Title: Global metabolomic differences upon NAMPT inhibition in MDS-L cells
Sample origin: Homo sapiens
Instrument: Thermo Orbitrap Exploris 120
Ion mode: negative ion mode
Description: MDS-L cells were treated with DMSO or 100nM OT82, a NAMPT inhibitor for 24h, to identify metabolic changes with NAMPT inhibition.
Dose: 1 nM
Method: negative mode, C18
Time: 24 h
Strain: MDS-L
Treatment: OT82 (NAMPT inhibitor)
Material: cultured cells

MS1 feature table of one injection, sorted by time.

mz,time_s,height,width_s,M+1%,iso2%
488.920,53,3.5e4,3,-,-
418.933,53,3.4e4,4,-,-
180.952,53,3.3e4,4,-,-
360.906,53,2.9e4,2,-,-
330.943,53,1.1e5,4,-,-
352.945,53,1.1e5,5,-,-
372.927,53,1.1e5,3,-,-
302.948,53,9.1e4,4,-,-
426.935,53,7.9e4,3,-,-
320.914,53,5.5e4,5,-,-
172.958,53,5.3e4,2,-,-
244.963,53,3.7e4,4,-,-
308.953,53,3.2e4,1,-,-
316.927,53,3.0e4,4,-,-
306.898,53,2.9e4,5,-,-
222.937,54,1.7e5,6,-,-
180.067,54,1.7e5,2,-,-
94.981,54,9.7e4,22,-,-
300.953,54,8.2e4,5,-,-
344.932,54,7.9e4,4,-,-
208.935,54,6.0e4,1,-,-
238.911,54,6.0e4,6,-,-
392.938,54,5.2e4,4,-,-
100.934,54,4.2e4,3,-,-
378.922,54,3.9e4,4,-,-
221.121,54,2.9e4,12,-,-
272.958,54,1.6e5,4,-,-
190.955,54,1.4e5,5,-,-
162.960,54,1.1e5,5,-,-
218.950,54,9.3e4,4,-,-
262.929,54,8.6e4,5,-,-
290.924,54,8.0e4,4,-,-
156.965,54,7.3e4,5,-,-
258.913,54,6.6e4,6,-,-
240.947,54,6.3e4,5,-,-
310.935,54,6.0e4,5,-,-
188.046,54,5.9e4,3,-,-
234.981,54,5.5e4,3,-,-
368.919,54,5.2e4,4,-,-
215.033,54,4.7e4,2,-,-
